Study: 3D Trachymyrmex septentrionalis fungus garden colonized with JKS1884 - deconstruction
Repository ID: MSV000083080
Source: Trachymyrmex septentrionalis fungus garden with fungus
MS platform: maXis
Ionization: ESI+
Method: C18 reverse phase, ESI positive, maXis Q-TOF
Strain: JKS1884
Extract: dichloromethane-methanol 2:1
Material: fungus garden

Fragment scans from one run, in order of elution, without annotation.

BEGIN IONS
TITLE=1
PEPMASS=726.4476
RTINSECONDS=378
271.1292 100
384.2115 98
469.2659 92
631.4152 80
201.1597 29
470.2686 27
632.4164 26
353.2180 20
385.2162 17
370.1951 14
356.2171 14
272.1307 13
455.2491 11
142.0867 10
268.1644 9
409.2824 9
215.1746 8
257.1127 5
END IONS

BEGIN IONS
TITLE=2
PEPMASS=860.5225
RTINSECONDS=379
612.4068 100
440.2496 91
667.3765 70
355.1973 43
613.4105 34
381.2489 31
823.4675 26
668.3790 25
738.4160 20
441.2522 20
296.1959 18
442.2634 18
509.3076 18
256.1289 18
568.3083 16
666.4189 12
824.4693 12
669.3881 10
END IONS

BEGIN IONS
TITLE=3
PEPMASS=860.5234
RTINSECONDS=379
440.2498 100
612.4080 99
667.3788 73
355.1970 54
381.2498 34
613.4114 34
668.3809 25
823.4714 24
256.1290 24
441.2530 23
296.1968 23
738.4158 23
442.2658 22
568.3108 19
509.3080 18
669.3890 12
356.2006 11
666.4199 11
END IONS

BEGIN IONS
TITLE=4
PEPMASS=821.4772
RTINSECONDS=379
271.1288 100
384.2122 69
469.2649 42
268.1649 19
385.2148 16
353.2174 15
272.1317 15
470.2656 14
356.2185 13
142.0869 9
257.1139 9
370.1982 9
169.0981 5
455.2507 4
328.1845 3
102.0576 3
818.5378 3
END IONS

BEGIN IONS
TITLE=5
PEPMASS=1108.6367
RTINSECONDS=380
667.3810 100
440.2524 93
823.4653 41
738.4125 36
668.3818 33
355.1964 32
441.2550 32
568.3079 19
824.4736 16
256.1310 15
739.4154 13
1108.6487 12
356.1982 9
569.3068 8
910.5079 7
442.2462 7
384.2204 6
299.1762 5
END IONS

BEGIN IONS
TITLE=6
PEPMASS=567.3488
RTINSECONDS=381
270.1445 100
383.2282 26
101.0721 21
142.0865 19
271.1476 17
242.1502 14
114.0917 10
214.1549 7
197.1285 5
384.2246 5
482.2969 4
323.2058 4
341.2149 4
END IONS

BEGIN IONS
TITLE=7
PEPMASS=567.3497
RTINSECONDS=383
270.1422 100
101.0699 15
142.0879 14
271.1458 13
242.1494 13
383.2272 10
114.0921 9
384.2203 7
256.1323 6
341.2158 5
369.2095 5
338.2001 4
224.1361 4
214.1546 4
564.3178 4
564.6456 4
211.1150 4
227.1792 3
END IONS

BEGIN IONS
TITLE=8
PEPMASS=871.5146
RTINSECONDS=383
634.3891 100
648.4073 86
454.2653 76
355.1948 74
440.2513 61
649.4077 49
256.1280 45
653.3633 42
667.3766 38
296.1962 33
635.3888 32
455.2704 28
356.2021 22
441.2544 20
381.2517 20
809.4528 18
612.4064 17
738.4133 16
END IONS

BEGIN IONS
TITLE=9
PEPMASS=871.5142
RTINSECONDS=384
440.2477 100
626.4202 95
355.1992 87
454.2628 75
627.4255 69
667.3809 55
648.4083 51
634.3912 46
296.1963 43
256.1280 41
381.2479 39
441.2566 39
823.4647 39
509.3031 34
568.3157 34
356.2002 32
635.3915 23
628.4304 23
END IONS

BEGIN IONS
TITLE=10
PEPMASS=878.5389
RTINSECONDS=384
184.0739 100
256.1303 14
648.4054 14
355.1991 12
440.2479 10
185.0753 8
296.1958 6
667.3810 5
649.4201 5
454.2621 4
356.2036 3
823.4783 3
END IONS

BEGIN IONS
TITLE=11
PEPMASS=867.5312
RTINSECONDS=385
626.4239 100
440.2500 84
667.3790 59
355.1974 48
627.4288 34
381.2495 28
823.4698 28
738.4138 25
668.3813 23
509.3084 22
256.1291 21
296.1965 20
441.2510 19
454.2652 17
442.2635 16
568.3102 16
824.4713 16
612.4083 14
END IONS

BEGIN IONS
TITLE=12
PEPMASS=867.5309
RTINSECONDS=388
626.4227 100
440.2497 97
667.3795 75
355.1974 66
381.2490 40
627.4258 34
454.2662 33
256.1292 31
823.4685 28
509.3077 26
738.4144 26
296.1958 26
612.4062 25
442.2642 24
441.2514 24
668.3799 23
568.3076 18
681.3910 15
END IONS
